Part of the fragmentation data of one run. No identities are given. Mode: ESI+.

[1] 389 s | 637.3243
m/z,Abundance
107.086,0.045
109.102,0.033
125.099,0.032
163.077,0.025
171.103,0.032
189.122,0.027
209.080,0.029
211.096,0.093
223.094,0.025
227.130,0.071
237.110,0.033
239.130,0.041
249.147,0.034
251.127,0.057
293.171,0.024
293.216,0.032
319.157,0.026
331.191,0.028
335.195,0.036
351.183,0.043
395.209,0.026
419.247,0.070
423.207,0.027
435.238,0.027
437.219,0.087
449.218,0.190
450.224,0.024
451.229,0.050
463.234,0.032
479.228,0.026
519.291,0.073
617.367,0.034
619.361,0.027
634.366,0.147
635.375,0.435
637.325,1.000

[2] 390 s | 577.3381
m/z,Abundance
125.098,0.163
149.097,0.056
171.103,0.165
186.030,0.046
189.114,0.088
191.109,0.068
193.124,0.056
195.098,0.048
209.118,0.048
227.130,0.196
245.143,0.107
251.129,0.053
265.142,0.061
275.129,0.048
284.098,0.068
285.101,0.059
335.190,0.054
335.216,0.066
337.206,0.057
361.200,0.082
363.216,0.168
364.218,0.054
369.227,0.049
377.235,0.044
387.239,0.050
417.223,0.048
419.242,0.091
434.202,0.049
452.214,0.050
461.256,0.079
463.271,0.119
519.296,0.098
521.304,0.088
574.317,0.076
575.326,0.723
577.338,1.000

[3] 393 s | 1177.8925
m/z,Abundance
339.271,0.056
357.282,1.000
358.285,0.271
375.292,0.172
376.296,0.047
785.598,0.132
786.600,0.070

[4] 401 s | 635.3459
m/z,Abundance
125.098,0.018
133.102,0.016
163.113,0.023
165.094,0.019
167.108,0.016
171.105,0.021
191.107,0.018
209.118,0.021
211.095,0.015
227.130,0.064
245.139,0.018
249.111,0.171
250.116,0.024
299.259,0.017
309.168,0.017
319.155,0.016
319.192,0.028
323.184,0.029
333.207,0.020
335.187,0.014
337.109,0.075
338.110,0.019
351.219,0.018
395.216,0.014
409.225,0.059
410.222,0.022
419.235,0.018
447.239,0.099
448.245,0.034
451.229,0.018
475.233,0.097
517.277,0.017
519.295,0.017
632.369,0.049
633.362,0.310
635.345,1.000

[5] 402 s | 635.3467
m/z,Abundance
125.098,0.062
147.119,0.024
161.132,0.019
163.114,0.027
177.094,0.022
181.125,0.019
191.110,0.023
205.084,0.019
209.120,0.036
211.095,0.020
227.131,0.066
233.118,0.029
249.110,0.147
249.148,0.028
250.112,0.019
251.127,0.025
277.175,0.020
323.184,0.030
333.206,0.022
337.111,0.073
365.238,0.023
391.211,0.025
409.223,0.105
417.227,0.034
447.238,0.108
448.244,0.025
449.252,0.028
449.294,0.020
475.234,0.077
476.250,0.022
517.279,0.029
519.291,0.019
591.325,0.019
632.353,0.081
633.365,0.366
635.344,1.000

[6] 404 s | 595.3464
m/z,Abundance
125.097,0.046
149.098,0.029
151.076,0.019
165.093,0.022
171.105,0.027
181.123,0.020
191.110,0.020
193.085,0.019
209.119,0.044
211.096,0.040
227.130,0.084
267.129,0.020
275.127,0.070
313.276,0.019
351.211,0.020
367.172,0.019
377.196,0.032
379.213,0.024
387.244,0.019
388.247,0.018
391.209,0.022
407.243,0.129
408.241,0.026
409.220,0.114
410.230,0.029
423.235,0.019
435.239,0.090
436.244,0.040
437.213,0.035
455.230,0.028
549.319,0.021
577.334,0.020
592.319,0.055
592.359,0.059
593.339,0.368
595.348,1.000

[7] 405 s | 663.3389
m/z,Abundance
107.087,0.008
125.097,0.023
133.102,0.007
153.093,0.009
163.113,0.011
171.105,0.013
189.113,0.013
209.119,0.010
211.096,0.028
213.120,0.008
227.130,0.055
245.141,0.009
249.112,0.155
250.116,0.023
279.160,0.007
307.191,0.012
337.106,0.016
347.223,0.008
349.204,0.010
351.220,0.011
353.235,0.008
393.262,0.007
437.219,0.108
438.220,0.018
453.251,0.011
455.273,0.008
473.278,0.008
475.232,0.164
476.237,0.050
477.243,0.017
493.251,0.007
603.349,0.007
643.407,0.008
660.385,0.027
661.393,0.103
663.339,1.000

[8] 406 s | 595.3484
m/z,Abundance
95.086,0.029
107.086,0.029
123.044,0.038
123.082,0.038
125.096,0.039
139.077,0.038
143.110,0.029
193.123,0.031
201.127,0.040
209.118,0.076
211.098,0.052
227.129,0.090
249.149,0.030
275.127,0.120
335.191,0.039
339.252,0.049
351.211,0.042
377.195,0.030
393.221,0.031
407.243,0.094
408.250,0.041
409.225,0.104
423.244,0.031
435.241,0.058
435.276,0.075
437.219,0.034
437.254,0.063
455.229,0.033
471.193,0.068
477.251,0.029
477.289,0.030
481.251,0.042
575.320,0.029
592.337,0.117
593.334,0.490
595.346,1.000

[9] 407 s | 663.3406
m/z,Abundance
121.101,0.011
125.097,0.025
135.084,0.013
145.103,0.011
149.096,0.011
153.091,0.014
171.104,0.034
189.120,0.016
205.125,0.010
209.115,0.012
211.096,0.041
215.137,0.012
227.130,0.071
249.112,0.194
250.117,0.037
291.160,0.010
335.221,0.014
337.105,0.021
349.198,0.016
353.231,0.011
361.240,0.013
393.261,0.011
397.226,0.012
415.239,0.015
437.219,0.110
438.223,0.022
475.234,0.223
476.234,0.036
477.242,0.012
503.302,0.014
545.314,0.012
547.364,0.016
660.343,0.015
660.384,0.035
661.396,0.118
663.339,1.000

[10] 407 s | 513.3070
m/z,Abundance
467.265,1.000
468.270,0.295
469.272,0.042
511.289,0.058
511.340,0.118
513.302,0.099

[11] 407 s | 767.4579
m/z,Abundance
125.098,0.023
135.080,0.011
137.097,0.013
163.115,0.011
171.103,0.013
183.103,0.012
193.122,0.013
211.099,0.019
227.130,0.044
245.141,0.016
291.201,0.016
293.211,0.014
353.233,0.030
354.241,0.012
393.223,0.011
393.264,0.020
395.246,0.012
397.225,0.011
423.238,0.020
437.219,0.056
439.232,0.014
451.243,0.014
453.252,0.013
455.231,0.016
579.352,0.113
580.357,0.033
581.334,0.017
583.313,0.013
609.327,0.012
749.422,0.012
749.451,0.013
751.423,0.018
763.434,0.022
764.433,0.073
765.436,0.237
767.457,1.000

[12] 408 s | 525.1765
m/z,Abundance
107.086,0.079
109.101,0.106
123.044,0.054
125.096,0.098
137.096,0.047
139.076,0.044
145.102,0.052
147.117,0.087
149.097,0.048
151.114,0.066
153.092,0.062
155.107,0.078
157.100,0.056
159.117,0.085
161.099,0.070
163.111,0.093
165.127,0.084
167.071,0.063
171.104,0.063
173.099,0.046
175.112,0.052
179.105,0.045
181.125,0.088
191.107,0.054
193.162,0.064
207.141,0.061
245.068,0.060
323.189,0.047
377.235,0.050
391.248,0.044
409.256,0.050
479.268,0.054
522.280,0.110
522.319,0.224
523.327,1.000
525.177,0.992

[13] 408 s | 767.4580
m/z,Abundance
123.044,0.020
125.098,0.018
153.093,0.018
161.098,0.019
163.112,0.017
167.111,0.017
171.104,0.023
189.116,0.017
207.107,0.013
227.129,0.085
228.129,0.019
245.144,0.023
251.129,0.015
291.193,0.016
293.216,0.017
351.179,0.016
353.232,0.035
381.202,0.015
395.247,0.014
437.217,0.086
438.220,0.026
439.233,0.015
455.229,0.018
563.301,0.014
577.342,0.014
579.354,0.115
580.352,0.038
581.357,0.013
611.347,0.014
747.427,0.015
749.416,0.021
750.453,0.016
751.432,0.013
764.430,0.061
765.442,0.288
767.458,1.000

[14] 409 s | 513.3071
m/z,Abundance
121.103,0.047
125.098,0.063
135.081,0.116
135.120,0.099
137.098,0.064
139.114,0.065
141.093,0.050
151.112,0.071
155.107,0.058
163.113,0.070
165.093,0.067
171.101,0.052
183.100,0.059
195.104,0.050
203.145,0.067
227.129,0.069
249.154,0.060
249.187,0.055
257.121,0.045
261.110,0.045
265.159,0.045
275.123,0.052
295.151,0.078
309.182,0.051
325.177,0.045
325.277,0.047
329.189,0.045
341.181,0.048
369.204,0.053
467.263,0.860
468.270,0.206
469.276,0.059
510.311,0.190
511.299,0.312
511.340,1.000
513.314,0.234

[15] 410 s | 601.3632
m/z,Abundance
97.104,0.125
107.086,0.082
123.081,0.102
123.117,0.087
125.097,0.383
139.077,0.073
151.114,0.068
153.093,0.146
155.109,0.062
157.088,0.126
169.124,0.102
171.104,0.376
172.107,0.063
187.134,0.097
189.111,0.231
191.104,0.065
193.123,0.089
209.115,0.074
213.113,0.177
227.130,1.000
228.132,0.128
245.141,0.185
379.210,0.068
383.212,0.126
397.224,0.357
398.229,0.080
413.256,0.343
414.256,0.070
415.235,0.293
417.235,0.060
429.253,0.069
583.352,0.219
584.353,0.123
585.334,0.077
598.333,0.181
599.346,0.352

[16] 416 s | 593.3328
m/z,Abundance
119.088,0.057
123.041,0.070
125.097,0.115
149.098,0.072
151.073,0.059
151.114,0.086
155.108,0.058
167.108,0.060
171.102,0.071
209.115,0.065
227.131,0.163
237.115,0.102
245.139,0.077
265.147,0.087
275.127,0.285
333.207,0.072
345.193,0.057
349.208,0.059
353.200,0.072
375.178,0.054
377.194,0.068
393.222,0.062
402.238,0.064
403.238,0.054
405.229,0.113
409.225,0.080
433.225,0.100
441.213,0.062
533.309,0.061
549.294,0.060
575.316,0.206
576.329,0.058
580.241,0.072
590.338,0.381
591.352,1.000
593.333,0.909

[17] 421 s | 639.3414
m/z,Abundance
91.055,0.020
111.082,0.023
125.098,0.038
135.080,0.019
137.098,0.024
145.103,0.023
171.102,0.029
189.112,0.020
209.116,0.028
211.098,0.051
213.122,0.019
225.112,0.068
227.131,0.056
241.145,0.020
265.144,0.022
277.192,0.020
293.211,0.018
313.281,0.024
331.187,0.023
333.205,0.024
423.197,0.020
435.241,0.027
437.220,0.113
438.223,0.029
449.258,0.038
451.233,0.231
452.240,0.060
453.249,0.027
465.255,0.032
595.311,0.037
623.356,0.020
636.351,0.068
636.389,0.103
637.364,0.452
639.340,1.000

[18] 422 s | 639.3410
m/z,Abundance
97.102,0.018
121.104,0.016
125.098,0.022
147.116,0.015
171.103,0.026
189.115,0.022
209.120,0.016
211.095,0.044
223.135,0.034
225.113,0.038
227.130,0.052
239.127,0.027
423.203,0.046
435.245,0.018
437.217,0.064
438.223,0.021
449.256,0.057
450.261,0.021
451.234,0.162
452.239,0.035
453.244,0.030
465.249,0.060
579.353,0.021
636.388,0.051
637.361,0.378
639.340,1.000

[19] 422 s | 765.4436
m/z,Abundance
125.100,0.035
155.110,0.024
171.104,0.037
179.110,0.030
189.116,0.028
195.102,0.019
209.117,0.030
213.111,0.023
227.128,0.083
228.132,0.032
275.209,0.023
291.199,0.021
329.201,0.022
349.206,0.020
351.219,0.021
391.251,0.056
392.256,0.019
415.239,0.028
437.218,0.086
438.220,0.026
441.214,0.019
453.247,0.021
561.338,0.026
577.337,0.118
578.341,0.043
579.352,0.056
580.355,0.023
581.283,0.020
665.360,0.020
745.428,0.027
747.451,0.022
749.423,0.027
761.445,0.022
762.423,0.084
763.433,0.368
765.444,1.000

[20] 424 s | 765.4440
m/z,Abundance
125.098,0.023
149.098,0.020
163.114,0.018
171.104,0.039
189.114,0.026
211.094,0.021
213.114,0.029
227.130,0.096
228.132,0.019
245.143,0.020
265.145,0.024
277.183,0.017
293.212,0.017
351.181,0.017
351.217,0.035
391.248,0.030
392.258,0.017
397.221,0.017
409.225,0.020
435.244,0.018
437.220,0.087
439.232,0.018
521.313,0.017
561.334,0.017
575.323,0.027
577.339,0.086
578.340,0.037
579.346,0.030
580.344,0.018
607.316,0.020
609.338,0.018
719.395,0.020
747.440,0.017
762.419,0.089
763.427,0.358
765.441,1.000

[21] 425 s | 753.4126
m/z,Abundance
109.103,0.051
125.097,0.119
137.095,0.050
151.112,0.049
171.105,0.069
189.113,0.059
209.156,0.041
213.115,0.040
227.130,0.238
228.133,0.062
245.142,0.068
335.187,0.043
349.197,0.046
353.195,0.044
353.238,0.039
415.240,0.048
423.205,0.056
437.217,0.041
449.256,0.041
551.335,0.054
553.339,0.044
565.298,0.060
565.335,0.050
567.316,0.047
569.324,0.043
579.329,0.059
581.326,0.040
593.373,0.040
595.313,0.059
734.449,0.040
735.417,0.039
749.440,0.067
750.420,0.195
750.456,0.220
751.431,0.811
753.415,1.000

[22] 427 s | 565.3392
m/z,Abundance
447.276,0.107
505.317,0.051
562.348,0.197
563.357,1.000
565.343,0.744

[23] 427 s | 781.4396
m/z,Abundance
123.085,0.051
125.097,0.056
139.074,0.052
153.094,0.050
155.107,0.056
165.090,0.065
167.109,0.046
171.102,0.083
183.103,0.047
213.117,0.049
227.132,0.152
245.142,0.056
291.197,0.059
333.210,0.052
349.207,0.044
363.215,0.044
365.204,0.044
387.200,0.047
399.244,0.044
423.197,0.045
437.218,0.067
481.278,0.056
483.236,0.047
487.264,0.044
577.346,0.050
579.349,0.044
581.292,0.050
593.334,0.073
595.343,0.062
607.321,0.047
763.423,0.044
764.432,0.051
777.448,0.138
778.455,0.278
779.445,0.926
781.433,1.000

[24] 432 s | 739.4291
m/z,Abundance
97.066,0.052
123.080,0.040
125.099,0.077
137.095,0.044
151.078,0.043
153.092,0.047
155.110,0.043
171.106,0.094
189.113,0.069
193.121,0.044
227.132,0.235
228.132,0.060
245.143,0.070
277.217,0.041
291.198,0.088
293.214,0.043
353.199,0.066
365.138,0.048
367.214,0.043
393.266,0.047
397.225,0.075
415.238,0.065
425.223,0.041
539.331,0.042
551.288,0.045
551.325,0.054
563.361,0.048
579.323,0.078
580.326,0.043
595.307,0.080
625.333,0.058
723.418,0.044
735.475,0.044
736.424,0.186
737.437,0.717
739.427,1.000

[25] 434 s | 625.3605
m/z,Abundance
477.993,0.050
540.011,0.130
622.033,1.000
623.036,0.259

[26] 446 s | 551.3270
m/z,Abundance
81.072,0.025
109.066,0.017
121.066,0.021
123.082,0.018
125.097,0.054
133.087,0.031
155.106,0.020
163.113,0.031
165.091,0.030
171.103,0.025
177.115,0.024
179.110,0.016
192.140,0.059
193.126,0.094
209.083,0.080
227.130,0.062
233.118,0.018
235.131,0.018
245.142,0.019
247.206,0.026
290.212,0.035
333.198,0.023
335.184,0.020
339.258,0.026
347.224,0.030
363.219,0.018
375.255,0.023
391.211,0.040
407.202,0.032
433.259,0.038
451.232,0.027
547.356,0.018
548.362,0.198
549.345,0.377
549.658,0.040
551.325,1.000

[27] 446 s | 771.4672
m/z,Abundance
87.047,0.012
125.096,0.013
133.087,0.020
135.081,0.010
149.097,0.019
153.092,0.010
166.090,0.010
167.107,0.010
171.103,0.016
177.114,0.011
189.113,0.011
209.118,0.010
227.130,0.072
228.132,0.010
245.141,0.017
247.208,0.021
291.197,0.015
291.233,0.017
293.216,0.018
317.212,0.013
363.179,0.010
363.226,0.010
365.138,0.024
397.228,0.016
399.246,0.010
417.237,0.010
451.229,0.011
453.187,0.017
455.237,0.012
641.288,0.036
642.292,0.011
767.449,0.012
768.455,0.080
768.543,0.015
769.465,0.091
771.464,1.000

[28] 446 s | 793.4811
m/z,Abundance
89.060,0.014
123.080,0.010
125.099,0.022
133.088,0.019
144.081,0.012
166.090,0.011
171.106,0.013
177.115,0.012
183.108,0.012
195.103,0.011
207.098,0.013
227.131,0.044
245.143,0.012
247.208,0.011
291.157,0.010
293.208,0.010
335.190,0.011
365.143,0.035
423.242,0.015
437.218,0.010
439.223,0.011
449.286,0.014
451.302,0.018
452.268,0.010
455.234,0.036
463.229,0.010
497.329,0.013
503.303,0.016
607.352,0.015
727.440,0.021
749.442,0.010
773.427,0.012
789.425,0.017
790.461,0.040
791.449,0.177
793.478,1.000

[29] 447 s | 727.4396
m/z,Abundance
89.060,0.011
121.065,0.009
124.083,0.010
125.098,0.034
133.087,0.025
149.098,0.008
155.110,0.014
163.114,0.013
165.091,0.009
167.110,0.007
171.103,0.044
177.114,0.009
179.107,0.010
189.113,0.017
209.120,0.009
227.130,0.070
228.134,0.010
245.141,0.017
247.208,0.013
277.218,0.008
293.214,0.013
379.215,0.009
397.227,0.022
409.223,0.011
409.258,0.008
415.236,0.020
416.240,0.010
543.322,0.009
567.316,0.008
679.367,0.008
684.384,0.008
723.434,0.008
724.430,0.050
724.944,0.010
725.429,0.096
727.440,1.000

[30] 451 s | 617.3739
m/z,Abundance
89.062,0.016
125.099,0.018
125.993,0.011
133.087,0.013
149.099,0.011
171.105,0.016
191.108,0.011
227.129,0.044
245.140,0.020
267.946,0.014
269.939,0.016
289.947,0.013
319.226,0.011
321.240,0.013
331.955,0.016
351.964,0.017
353.954,0.015
371.248,0.012
373.969,0.011
393.973,0.042
413.987,0.027
415.977,0.040
421.264,0.011
455.990,0.045
457.981,0.014
475.996,0.041
477.993,0.105
503.303,0.011
540.010,0.249
558.021,0.084
597.359,0.013
614.367,0.015
615.360,0.054
617.373,1.000

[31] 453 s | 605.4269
m/z,Abundance
95.086,0.012
125.097,0.017
135.079,0.007
150.101,0.008
151.079,0.006
155.105,0.007
165.130,0.007
171.103,0.010
183.099,0.006
189.114,0.011
227.129,0.018
233.079,0.019
247.131,0.006
249.147,0.010
293.172,0.007
307.156,0.007
313.217,0.008
317.214,0.006
319.157,0.008
319.187,0.006
342.310,0.007
389.233,0.007
403.246,0.008
415.214,0.013
415.279,0.006
416.293,0.006
445.262,0.006
449.250,0.007
489.292,0.006
559.311,0.006
573.347,0.011
587.350,0.007
602.342,0.014
602.376,0.019
603.351,0.101
605.428,1.000

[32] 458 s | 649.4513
m/z,Abundance
81.072,0.012
107.086,0.012
123.045,0.013
137.096,0.013
147.118,0.013
151.075,0.016
159.118,0.013
167.109,0.016
171.103,0.021
175.149,0.019
205.124,0.014
207.141,0.015
221.121,0.012
227.126,0.014
239.131,0.013
265.146,0.014
277.180,0.016
291.198,0.012
293.211,0.012
307.187,0.020
319.227,0.012
333.169,0.018
333.205,0.020
335.191,0.014
335.221,0.018
337.199,0.015
337.237,0.014
351.221,0.013
352.193,0.018
477.295,0.013
505.313,0.015
631.400,0.015
646.405,0.068
646.889,0.019
647.409,0.272
649.451,1.000

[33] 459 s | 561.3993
m/z,Abundance
93.070,0.011
97.101,0.014
125.097,0.020
143.109,0.009
153.094,0.010
171.102,0.020
191.105,0.014
227.131,0.025
228.135,0.009
235.132,0.010
245.142,0.011
249.109,0.017
277.147,0.010
315.226,0.009
333.207,0.010
335.185,0.010
345.209,0.015
347.225,0.009
361.242,0.010
363.220,0.018
363.257,0.009
364.220,0.010
371.243,0.025
377.229,0.019
391.207,0.009
397.230,0.009
415.236,0.012
419.248,0.017
443.242,0.010
445.262,0.018
447.279,0.014
505.319,0.022
547.357,0.012
558.327,0.016
559.330,0.108
561.401,1.000

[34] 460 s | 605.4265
m/z,Abundance
95.085,0.015
109.102,0.016
119.090,0.012
123.082,0.014
125.096,0.029
133.104,0.013
139.113,0.022
143.085,0.013
151.113,0.019
167.106,0.013
171.106,0.017
171.118,0.017
193.085,0.015
207.101,0.012
209.080,0.018
227.127,0.024
277.216,0.013
317.177,0.018
319.225,0.027
333.200,0.015
335.187,0.017
349.201,0.017
403.245,0.014
407.253,0.014
421.260,0.012
445.259,0.014
477.279,0.013
561.312,0.014
575.319,0.015
591.355,0.015
602.215,0.061
602.374,0.093
602.869,0.024
603.213,0.024
603.387,0.185
605.427,1.000

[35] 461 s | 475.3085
m/z,Abundance
473.348,1.000
475.308,0.389

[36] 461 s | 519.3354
m/z,Abundance
516.378,0.044
517.375,1.000
519.336,0.850

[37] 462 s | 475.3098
m/z,Abundance
473.301,0.088
473.347,1.000
475.309,0.948

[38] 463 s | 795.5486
m/z,Abundance
107.086,0.005
171.103,0.005
207.100,0.005
209.119,0.005
213.111,0.005
227.129,0.011
245.139,0.007
499.336,0.005
605.343,0.006
609.333,0.008
775.463,0.005
792.463,0.025
793.463,0.074
795.548,1.000

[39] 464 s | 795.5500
m/z,Abundance
227.132,0.010
791.481,0.005
792.461,0.017
793.467,0.048
795.549,1.000

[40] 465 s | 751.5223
m/z,Abundance
227.130,0.015
748.449,0.014
749.452,0.072
751.522,1.000

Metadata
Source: Homo sapiens
Mass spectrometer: maXis
Study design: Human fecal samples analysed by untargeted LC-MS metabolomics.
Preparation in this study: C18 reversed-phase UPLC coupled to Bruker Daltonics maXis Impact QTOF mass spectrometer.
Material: feces
Method: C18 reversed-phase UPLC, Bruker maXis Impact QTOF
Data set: ONR - Human- QTOF
